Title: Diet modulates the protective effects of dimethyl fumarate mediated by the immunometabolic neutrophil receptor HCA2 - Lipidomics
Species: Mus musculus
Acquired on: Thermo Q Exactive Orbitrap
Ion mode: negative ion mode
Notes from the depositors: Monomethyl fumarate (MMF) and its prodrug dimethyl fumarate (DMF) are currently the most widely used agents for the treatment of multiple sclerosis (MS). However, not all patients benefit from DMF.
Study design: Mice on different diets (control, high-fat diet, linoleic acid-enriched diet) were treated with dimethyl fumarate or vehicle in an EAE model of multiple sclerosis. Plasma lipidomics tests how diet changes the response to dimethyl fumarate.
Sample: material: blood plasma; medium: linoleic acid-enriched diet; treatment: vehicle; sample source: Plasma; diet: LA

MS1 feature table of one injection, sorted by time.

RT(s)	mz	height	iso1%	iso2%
1303	429.151	6.6e4	24	-
1303	1622.217	5.3e4	108	58
1303	686.427	4.3e4	-	-
1303	676.398	3.6e4	42	-
1305	588.899	8.3e5	9	5
1305	656.887	5.5e5	11	-
1305	724.875	3.9e5	14	-
1305	602.915	3.5e5	11	5
1305	670.903	2.6e5	-	-
1305	792.862	2.3e5	-	-
1305	578.870	2.2e5	-	-
1305	738.891	2.0e5	-	-
1305	646.858	1.8e5	-	-
1305	510.882	1.7e5	-	-
1305	714.846	1.4e5	-	-
1305	806.878	1.4e5	-	-
1305	860.850	1.4e5	17	-
1305	384.936	1.1e5	-	-
1305	782.834	1.0e5	-	-
1305	378.154	9.1e4	35	-
1305	874.866	8.9e4	-	-
1305	928.838	8.8e4	-	-
1305	592.886	8.5e4	-	-
1305	565.127	8.0e4	-	-
1305	616.930	7.7e4	-	-
1305	580.868	7.6e4	-	-
1305	633.115	7.1e4	-	-
1305	660.874	7.0e4	-	-
1305	942.854	6.9e4	-	-
1305	524.898	6.5e4	-	-
1305	701.103	6.5e4	-	-
1305	728.862	6.4e4	-	-
1305	648.856	6.1e4	-	-
1305	996.826	6.1e4	-	-
1305	850.821	6.1e4	-	-
1305	684.918	5.8e4	-	-
1305	632.926	5.7e4	-	-
1305	918.810	5.3e4	-	-
1305	564.938	5.3e4	-	-
1305	698.875	5.1e4	-	-
1305	645.657	4.8e4	43	-
1305	512.879	4.8e4	-	-
1305	716.844	4.7e4	-	-
1305	796.849	4.5e4	-	-
1305	864.837	4.3e4	-	-
1305	1010.843	4.2e4	-	-
1305	820.894	4.1e4	-	-
1305	1064.812	4.1e4	-	-
1305	752.906	3.9e4	-	-
1305	496.950	3.9e4	-	-
1305	442.895	3.8e4	-	-
1305	766.862	3.5e4	-	-
1317	843.819	8.3e4	62	-
1320	1622.295	3.3e4	122	78
1325	497.140	8.8e4	-	-
1325	378.154	7.5e4	40	-
1325	429.152	6.1e4	-	-
1325	519.151	3.4e4	-	-
1328	592.887	1.2e5	-	-
1328	524.899	7.2e4	-	-
1328	548.943	5.8e4	-	-
1328	442.895	5.7e4	-	-
1328	636.831	5.6e4	-	-
1328	730.860	5.0e4	-	-
1328	646.942	4.5e4	-	-
1328	469.914	4.1e4	-	-
1328	594.884	3.9e4	-	-
1334	908.783	4.3e4	-	-
1337	578.871	3.2e5	10	30
1337	646.859	3.2e5	11	34
1337	510.883	2.2e5	10	33
1337	796.850	1.4e5	16	34
1337	673.878	1.3e5	21	-
1337	932.826	1.2e5	21	32
1337	565.127	9.5e4	-	-
1337	698.875	9.2e4	23	-
1337	700.914	8.8e4	20	-
1337	1054.783	8.6e4	25	44
1337	630.888	8.5e4	-	-
1337	632.927	8.0e4	-	-
1337	769.091	7.9e4	-	-
1337	564.939	7.6e4	-	-
1337	768.902	7.5e4	22	-
1337	877.841	7.5e4	62	-
1337	837.078	7.4e4	-	-
1337	459.328	6.8e4	44	-
1337	973.055	6.6e4	-	-
1337	945.828	5.8e4	80	-
1337	807.885	5.8e4	43	-
1337	704.820	5.6e4	-	-
1337	690.884	5.5e4	-	-
1337	772.807	5.4e4	-	-
1337	755.882	5.4e4	-	-
1337	568.842	5.2e4	-	-
1337	904.879	5.1e4	-	-
1337	562.900	5.1e4	-	-
1337	712.892	4.9e4	-	-
1337	836.891	4.9e4	-	-
1337	823.871	4.8e4	-	-
1337	840.795	4.6e4	-	-
1337	496.951	4.5e4	-	-
1337	595.862	4.4e4	-	-
1337	663.850	4.3e4	-	-
1337	662.872	4.0e4	-	-
1337	1041.042	4.0e4	-	-
1337	731.837	3.9e4	-	-
1337	799.825	3.9e4	-	-
1337	916.856	3.8e4	-	-
1337	772.887	3.5e4	-	-
1337	1002.813	3.5e4	-	-
1337	986.879	3.5e4	-	-
1337	500.854	3.5e4	-	-
1337	622.898	3.4e4	-	-
1340	714.847	3.4e5	11	32
1340	782.834	2.8e5	12	32
1340	850.823	2.1e5	15	37
1340	918.810	1.8e5	-	-
1340	384.936	1.7e5	-	-
1340	316.948	1.5e5	-	-
1340	728.862	1.5e5	12	-
1340	605.890	1.4e5	14	-
1340	986.797	1.3e5	22	42
1340	864.838	1.3e5	17	36
1340	660.875	1.2e5	-	-
1340	741.866	1.1e5	30	-
1340	537.902	1.0e5	-	-
1340	888.884	9.9e4	20	-
1340	793.869	9.7e4	44	-
1340	809.854	9.2e4	42	-
1340	633.115	8.7e4	33	-
1340	701.103	8.5e4	26	-
1340	834.850	8.1e4	31	-
1340	766.863	7.5e4	32	-
1340	929.846	7.2e4	-	-
1340	861.857	7.1e4	52	-
1340	905.067	7.0e4	-	-
1340	758.871	6.6e4	-	-
1340	920.807	6.2e4	-	-
1340	739.896	6.1e4	-	-
1340	780.879	5.8e4	-	-
1340	782.916	5.6e4	-	-
1340	619.906	5.6e4	-	-
1340	714.929	5.5e4	-	-
1340	902.840	5.4e4	-	-
1340	970.828	5.3e4	-	-
1340	875.872	5.3e4	32	-
1340	687.894	5.1e4	-	-
1340	850.905	5.1e4	-	-
1340	726.878	5.0e4	-	-
1340	891.860	4.9e4	-	-
1340	765.877	4.6e4	-	-
1340	848.867	4.5e4	-	-
1340	918.891	4.4e4	-	-
1340	840.875	4.3e4	-	-
1340	959.849	4.3e4	-	-
1340	892.810	3.8e4	-	-
1340	551.918	3.7e4	-	-
1340	935.800	3.7e4	-	-
1340	1038.819	3.4e4	-	-
1340	984.845	3.4e4	-	-
1340	828.854	3.3e4	-	-
1340	753.856	3.3e4	-	-
1340	644.904	3.3e4	-	-
1343	1000.813	9.9e4	-	-
1343	1068.799	7.6e4	28	34
1343	1122.770	5.5e4	-	-
1343	1136.787	5.4e4	-	-
1343	1204.774	4.6e4	-	-
1343	962.837	4.5e4	-	-
1343	1014.828	3.6e4	-	-
1343	1027.835	3.4e4	-	-
1345	972.869	3.5e4	-	-
1348	844.587	4.1e4	-	-
1354	311.203	5.1e4	-	-
1367	882.648	3.3e4	-	-
1378	872.619	5.6e4	-	-
1378	1361.177	3.3e4	91	-
1393	734.460	5.1e4	-	-
1393	1192.990	4.8e4	-	-
1393	900.650	4.7e4	65	-
1393	910.680	4.3e4	-	-
1393	679.399	4.3e4	-	-
1393	750.464	3.8e4	-	-
1393	366.870	3.7e4	-	-
1409	676.399	2.9e5	43	37
1409	704.430	2.1e5	44	38
1409	648.368	1.7e5	45	39
1409	732.462	1.5e5	-	-
1409	666.370	1.2e5	40	63
1409	760.493	1.0e5	-	-
1409	694.401	8.1e4	38	-
1409	788.524	7.9e4	-	-
1409	638.339	6.7e4	-	-
1409	816.556	6.2e4	-	-
1409	690.451	6.2e4	28	-
1409	722.433	5.4e4	-	-
1409	352.855	5.3e4	-	-
1409	928.683	4.7e4	-	-
1409	1154.931	4.4e4	-	-
1409	640.336	4.3e4	-	-
1409	724.430	4.2e4	-	-
1409	762.491	4.2e4	-	-
1409	420.843	4.0e4	-	-
1409	690.415	3.8e4	-	-
1409	1278.086	3.8e4	-	-
1409	1183.966	3.4e4	-	-
1409	799.556	3.3e4	-	-
1409	790.524	3.3e4	-	-
1429	718.482	3.7e4	-	-
1429	672.413	3.5e4	-	-
1429	956.713	3.3e4	-	-
1470	976.852	3.5e4	-	-
1479	1003.835	3.4e4	-	-
1482	1164.959	5.7e4	-	-
1482	1182.963	3.6e4	-	-
1484	1136.926	4.9e4	-	-
1484	1210.994	3.5e4	-	-
1484	697.889	3.3e4	-	-
1494	1565.969	3.5e4	-	-
1502	677.401	1.1e5	-	-
1502	816.555	5.0e4	-	-
1502	696.398	4.4e4	-	-
1502	1249.050	4.2e4	-	-
1502	750.463	3.6e4	-	-
1502	1127.900	3.5e4	-	-
1502	1211.996	3.3e4	-	-
1504	1193.993	4.5e4	-	-
1504	1221.020	4.3e4	-	-
1504	826.585	4.0e4	58	-
1505	1165.957	4.5e4	-	-
1505	1306.117	3.3e4	-	-
1514	1030.822	3.5e4	-	-
1516	1272.760	5.0e4	-	-
1527	1222.023	4.5e4	-	-
1527	969.841	3.8e4	-	-
1527	1126.897	3.8e4	-	-
1528	1066.807	3.5e4	-	-
1528	867.858	3.5e4	-	-
1536	1044.838	3.3e4	-	-
1541	1037.828	3.3e4	-	-
1550	1134.796	3.3e4	-	-
1566	566.901	4.2e4	-	-
1569	1277.082	3.4e4	-	-
1578	1137.929	4.7e4	-	-
1582	677.400	1.2e5	-	-
1582	694.400	6.2e4	38	-
1582	638.337	5.7e4	38	-
1582	724.429	3.4e4	-	-
1582	790.523	3.3e4	-	-
1583	650.364	7.1e4	-	-
1583	784.573	4.0e4	-	-
1583	872.617	3.7e4	51	-
1583	746.513	3.5e4	-	-
1588	702.877	4.0e4	-	-
1590	1250.052	4.0e4	-	-
1603	770.864	3.4e4	-	-
1609	1340.749	3.3e4	-	-
1613	666.369	9.6e4	-	-
1622	634.889	4.8e4	-	-
1630	1155.931	3.4e4	-	-
1652	1065.816	4.6e4	-	-
1652	1081.803	4.1e4	80	-
1694	733.463	7.7e4	-	-
1694	670.732	3.6e4	-	-
1711	793.839	3.6e4	-	-
1720	826.856	5.7e4	-	-
1720	1030.820	3.5e4	-	-
1722	760.862	3.3e4	-	-
1749	514.800	5.8e4	-	-
1781	1051.778	3.4e4	-	-
1783	1149.790	3.4e4	-	-
1784	1011.844	4.0e4	-	-
1786	888.599	3.7e4	-	-
1787	1003.833	3.6e4	-	-
1797	702.877	3.6e4	-	-
1807	1258.745	3.4e4	-	-
1816	1250.052	3.3e4	-	-
1817	910.772	3.8e4	-	-
1818	571.850	1.8e5	11	-
1818	366.869	1.3e5	-	-
1818	557.834	1.1e5	17	-
1818	585.866	1.0e5	16	-
1818	366.906	6.8e4	-	-
1818	567.856	6.3e4	-	-
1818	551.785	6.0e4	-	-
1818	483.797	5.7e4	-	-
1818	670.732	5.6e4	-	-
1818	674.726	5.0e4	-	-
1818	469.782	4.6e4	-	-
1818	640.334	4.0e4	-	-
1818	774.797	3.8e4	-	-
1818	380.885	3.8e4	-	-
1818	569.855	3.7e4	-	-
1818	553.840	3.7e4	-	-
1821	793.839	3.5e4	-	-
1852	946.838	3.4e4	-	-
1858	1037.826	3.3e4	-	-
1877	793.839	4.0e4	-	-
1877	929.819	3.5e4	-	-
1894	1190.757	4.3e4	-	-
1953	672.413	4.7e4	44	-
1955	690.449	5.5e4	39	36
1955	469.781	3.6e4	-	-
1956	676.397	2.7e5	-	-
1956	732.460	1.5e5	-	-
1956	557.834	1.1e5	-	-
1956	770.520	1.0e5	-	-
1956	678.395	9.8e4	-	-
1956	585.866	9.4e4	27	-
1956	705.432	9.0e4	-	-
1956	798.551	9.0e4	-	-
1956	715.460	8.8e4	32	-
1956	788.522	8.0e4	53	-
1956	706.426	7.7e4	-	-
1956	700.442	7.0e4	46	-
1956	670.732	5.5e4	-	-
1956	728.473	4.7e4	53	-
1956	553.840	4.6e4	-	-
1956	762.490	4.3e4	-	-
1956	537.769	4.3e4	-	-
1956	674.726	4.3e4	-	-
1956	662.418	4.1e4	-	-
1956	569.855	3.3e4	-	-
1958	658.395	1.7e5	46	-
1958	760.491	1.1e5	-	-
1958	854.615	5.5e4	-	-
1958	701.481	4.8e4	-	-
1958	756.541	4.7e4	62	-
1981	959.844	3.3e4	-	-
1990	566.901	3.4e4	-	-
1991	929.818	3.3e4	-	-
2000	673.744	3.3e4	-	-
2020	728.509	6.6e4	-	-
2022	428.070	7.1e4	-	-
2022	650.363	6.8e4	-	-
2022	750.462	3.4e4	-	-
2048	438.099	1.0e5	-	-
2049	686.426	2.9e5	47	-
2049	714.457	2.0e5	-	-
2049	571.850	1.7e5	-	-
2049	557.834	1.2e5	29	-
2049	585.866	1.2e5	19	-
2049	826.583	7.0e4	-	-
2049	567.856	6.2e4	-	-
2049	734.458	6.1e4	42	-
2049	761.494	5.3e4	-	-
2049	771.523	5.1e4	26	-
2049	817.557	4.9e4	58	-
2049	380.921	4.3e4	-	-
2049	722.431	4.2e4	50	-
2049	469.781	3.7e4	-	-
2049	756.504	3.7e4	-	-
2049	553.804	3.3e4	-	-
2049	656.716	3.3e4	-	-
2051	844.585	4.4e4	-	-
2055	706.809	4.3e4	-	-
2059	746.512	3.3e4	-	-
2063	1037.826	3.4e4	-	-
2076	634.889	4.2e4	-	-
2077	557.834	1.2e5	-	-
2077	483.797	5.2e4	-	-
2077	572.852	3.4e4	-	-
2079	581.871	4.4e4	-	-
2079	599.881	3.3e4	-	-
2084	779.827	7.6e4	-	-
2085	700.478	9.9e4	-	-
2085	929.819	3.5e4	-	-
2085	845.588	3.3e4	47	-
2105	1065.813	4.3e4	-	-
2105	976.847	3.4e4	-	-
2111	935.845	3.5e4	-	-
2122	1269.767	3.6e4	-	-
2131	634.889	4.0e4	-	-
2143	978.760	3.7e4	-	-
2148	962.830	3.5e4	-	-
2150	1165.957	3.3e4	-	-
2158	882.646	3.8e4	-	-
2167	687.760	4.7e4	-	-
2167	565.801	3.9e4	-	-
2168	657.867	5.6e4	-	-
2168	688.741	3.7e4	-	-
2168	473.091	3.4e4	-	-
2170	483.797	5.4e4	-	-
2170	502.845	5.0e4	-	-
2170	507.876	4.6e4	-	-
2170	915.801	4.4e4	-	-
2171	352.854	1.8e5	-	-
2171	704.428	1.8e5	-	-
2171	648.366	1.7e5	49	-
2171	571.850	1.6e5	21	-
2171	742.489	1.4e5	55	19
2171	557.834	1.4e5	17	-
2171	366.869	1.3e5	-	-
2171	420.841	1.2e5	-	-
2171	514.800	1.0e5	-	-
2171	585.866	1.0e5	23	-
2171	434.857	8.6e4	-	-
2171	366.906	8.4e4	39	-
2171	816.554	7.2e4	-	-
2171	551.785	7.2e4	-	-
